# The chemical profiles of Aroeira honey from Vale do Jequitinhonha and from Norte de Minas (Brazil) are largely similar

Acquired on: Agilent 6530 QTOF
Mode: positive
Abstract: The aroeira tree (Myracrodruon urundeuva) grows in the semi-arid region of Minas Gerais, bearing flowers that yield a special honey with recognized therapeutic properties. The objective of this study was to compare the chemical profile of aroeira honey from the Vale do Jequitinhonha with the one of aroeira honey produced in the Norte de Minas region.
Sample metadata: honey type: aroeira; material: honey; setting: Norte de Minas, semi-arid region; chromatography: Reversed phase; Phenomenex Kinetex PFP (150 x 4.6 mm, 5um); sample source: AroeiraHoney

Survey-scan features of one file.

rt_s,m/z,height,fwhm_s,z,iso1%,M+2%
125,109.028,2.4e3,9,-,-,-
125,145.013,1.5e3,5,-,-,-
125,174.991,1.4e3,27,-,-,-
125,133.065,1.2e3,4,-,-,-
125,121.954,1.1e3,4,-,-,-
125,186.040,9.6e2,4,-,-,-
125,146.960,3.5e3,5,-,-,-
125,112.971,3.2e3,3,-,-,-
125,173.935,2.5e3,3,-,-,-
125,143.969,2.4e3,5,-,-,-
125,234.935,2.1e3,3,-,-,-
125,249.046,1.9e3,4,-,-,-
125,128.024,1.6e3,3,-,-,-
125,347.136,1.5e3,4,-,-,-
125,174.966,1.5e3,4,-,-,-
125,213.960,1.4e3,2,-,-,-
125,116.995,1.3e3,5,-,-,-
125,110.959,1.3e3,4,-,-,-
125,129.020,1.3e3,4,-,-,-
125,203.933,1.3e3,3,-,-,-
125,118.993,1.2e3,4,-,-,-
125,175.934,1.2e3,3,-,-,-
125,441.299,1.2e3,4,-,-,-
125,162.906,1.1e3,3,-,-,-
125,194.928,1.1e3,7,-,-,-
125,180.878,1.0e3,4,-,-,-
125,178.883,1.0e3,6,-,-,-
125,164.903,9.7e2,5,-,-,-
126,101.977,3.7e3,5,-,-,-
126,143.056,3.0e3,3,-,-,-
126,393.298,2.9e3,9,-,-,-
126,214.916,2.6e3,3,-,-,-
126,181.903,1.9e3,4,-,-,-
126,129.004,1.4e3,4,-,-,-
126,156.959,1.3e3,4,-,-,-
126,167.894,1.3e3,3,-,-,-
126,102.976,1.3e3,3,-,-,-
126,176.929,1.2e3,3,-,-,-
126,166.897,1.1e3,4,-,-,-
126,188.917,2.6e3,4,-,-,-
126,168.895,2.0e3,4,-,-,-
126,179.903,1.6e3,3,-,-,-
126,149.064,1.5e3,5,-,-,-
126,122.949,1.3e3,6,-,-,-
126,155.019,1.2e3,4,-,-,-
126,265.032,1.0e3,4,-,-,-
126,384.192,9.3e2,7,-,-,-
127,172.873,3.4e3,4,-,-,-
127,100.955,2.3e3,7,-,-,-
127,154.908,1.5e3,5,-,-,-
127,192.936,1.4e3,6,-,-,-
127,148.955,1.0e3,4,-,-,-
127,114.066,1.0e3,3,-,-,-
127,114.970,9.2e2,8,-,-,-
127,110.976,1.3e3,10,-,-,-
128,134.942,1.2e3,8,-,-,-
128,126.967,1.1e3,8,-,-,-
128,341.268,1.0e3,18,-,-,-
128,112.955,1.7e3,8,-,-,-
129,138.964,2.9e3,5,-,-,-
129,134.894,1.5e3,6,-,-,-
129,382.149,1.4e3,5,-,-,-
129,441.804,1.0e3,6,-,-,-
129,149.056,1.5e3,4,-,-,-
130,203.052,2.2e3,6,-,-,-
130,244.942,1.9e3,8,-,-,-
130,118.087,1.9e3,6,-,-,-
130,250.089,1.2e3,3,-,-,-
130,122.947,1.0e3,3,-,-,-
130,219.048,9.5e2,5,-,-,-
131,419.315,1.7e3,7,-,-,-
131,234.148,1.1e3,5,-,-,-
131,331.322,9.5e2,8,-,-,-
131,110.072,1.5e3,6,-,-,-
132,274.140,1.3e3,4,-,-,-
132,315.153,9.7e2,3,-,-,-
132,441.291,9.2e2,3,-,-,-
133,431.242,2.2e3,7,-,-,-
133,369.277,1.5e3,7,-,-,-
133,961.966,1.5e3,6,-,-,-
134,320.870,1.5e3,2,-,-,-
134,318.124,1.4e3,3,-,-,-
134,410.849,1.0e3,3,-,-,-
134,484.780,9.7e2,3,-,-,-
134,258.899,3.6e3,3,-,-,-
134,212.851,3.4e3,4,-,-,-
134,266.842,3.2e3,3,-,-,-
134,190.912,2.9e3,3,-,-,-
134,442.797,2.9e3,2,-,-,-
134,276.873,2.8e3,3,-,-,-
134,510.784,2.7e3,2,-,-,-
134,426.822,2.4e3,2,-,-,-
134,526.755,2.3e3,2,-,-,-
134,358.836,2.2e3,2,-,-,-
134,326.816,1.5e3,3,-,-,-
134,518.728,1.4e3,3,-,-,-
134,500.754,1.3e3,3,-,-,-
134,342.861,1.2e3,2,-,-,-
134,268.838,1.0e3,3,-,-,-
135,280.818,3.7e3,3,-,-,-
135,336.844,3.5e3,3,-,-,-
135,282.817,2.8e3,2,-,-,-
135,208.885,2.0e3,2,-,-,-
135,272.977,1.6e3,3,-,-,-
135,321.202,1.5e3,5,-,-,-
135,359.158,1.1e3,3,-,-,-
135,254.816,1.1e3,4,-,-,-
136,458.273,1.3e3,4,-,-,-
136,196.876,1.0e3,4,-,-,-
136,409.271,3.7e3,6,-,-,-
136,400.168,1.1e3,8,-,-,-
136,345.147,9.2e2,8,-,-,-
137,960.971,2.3e3,8,-,-,-
137,457.272,2.3e3,7,-,-,-
137,356.088,1.9e3,5,-,-,-
137,202.069,1.9e3,2,-,-,-
137,162.076,3.4e3,5,-,-,-
137,246.095,3.4e3,2,-,-,-
137,356.083,3.0e3,5,-,-,-
137,144.067,1.7e3,4,-,-,-
137,262.069,1.2e3,2,-,-,-
137,106.973,1.1e3,3,-,-,-
138,138.964,2.0e3,6,-,-,-
138,288.107,1.8e3,3,-,-,-
138,120.954,1.7e3,6,-,-,-
138,102.128,9.9e2,8,-,-,-
138,148.097,3.5e3,4,-,-,-
138,340.112,2.3e3,4,1,22,-
138,218.102,1.5e3,6,-,-,-
138,257.132,1.4e3,4,-,-,-
138,104.009,1.1e3,7,-,-,-
138,264.103,9.9e2,4,-,-,-
138,353.300,9.6e2,4,-,-,-
139,118.921,3.4e3,5,-,-,-
139,131.930,2.8e3,6,-,-,-
139,176.093,1.9e3,5,-,-,-
139,100.932,1.6e3,7,-,-,-
139,140.959,1.6e3,4,-,-,-
139,266.121,1.4e3,6,-,-,-
139,294.116,1.4e3,4,-,-,-
139,122.968,1.2e3,7,-,-,-
139,312.131,1.2e3,4,-,-,-
139,254.114,1.1e3,9,-,-,-
139,272.124,1.0e3,6,-,-,-
139,170.085,1.5e3,9,-,-,-
139,152.903,1.2e3,6,-,-,-
139,216.940,1.0e3,3,-,-,-
140,128.952,1.6e3,8,-,-,-
140,152.071,1.6e3,5,-,-,-
140,386.165,1.4e3,6,-,-,-
140,166.960,1.1e3,6,-,-,-
140,140.957,2.0e3,5,-,-,-
140,391.284,1.9e3,9,-,-,-
140,125.034,1.7e3,8,-,-,-
140,236.114,1.5e3,4,-,-,-
140,133.927,1.2e3,5,-,-,-
140,441.804,1.0e3,6,-,-,-
140,167.035,9.8e2,2,-,-,-
140,134.893,9.6e2,7,-,-,-
140,114.064,9.5e2,3,-,-,-
141,146.081,2.1e3,5,-,-,-
141,118.086,2.0e3,6,-,-,-
141,113.964,1.4e3,7,-,-,-
141,249.045,2.8e3,3,-,-,-
141,283.004,1.1e3,2,-,-,-
142,169.007,3.2e3,4,-,-,-
142,316.994,2.9e3,4,-,-,-
142,405.098,2.5e3,2,-,-,-
142,332.968,2.3e3,5,-,-,-
142,414.044,1.7e3,3,-,-,-
142,109.945,1.6e3,2,-,-,-
142,111.055,1.6e3,5,-,-,-
142,122.097,3.5e3,2,-,-,-
142,497.059,3.4e3,3,-,-,-
142,124.991,3.0e3,8,-,-,-
142,265.139,2.8e3,4,-,-,-
142,314.133,2.4e3,3,-,-,-
142,252.138,2.1e3,4,-,-,-
142,337.172,1.8e3,7,-,-,-
142,254.995,1.6e3,4,-,-,-
142,368.156,1.4e3,6,-,-,-
142,239.016,1.4e3,4,-,-,-
142,329.170,1.3e3,6,-,-,-
142,462.171,1.2e3,8,-,-,-
142,421.080,1.1e3,2,-,-,-
142,207.030,1.1e3,5,-,-,-
142,275.995,9.7e2,4,-,-,-
142,255.267,9.3e2,3,-,-,-
143,262.129,3.7e3,3,-,-,-
143,174.076,3.6e3,3,-,-,-
143,198.123,3.3e3,3,-,-,-
143,307.012,2.8e3,4,-,-,-
143,428.178,2.6e3,3,-,-,-
143,121.030,2.4e3,4,-,-,-
143,124.087,1.9e3,5,-,-,-
143,453.028,1.7e3,6,-,-,-
143,348.128,1.6e3,4,-,-,-
143,279.158,1.5e3,5,-,-,-
143,189.014,1.5e3,4,-,-,-
143,240.022,1.3e3,2,-,-,-
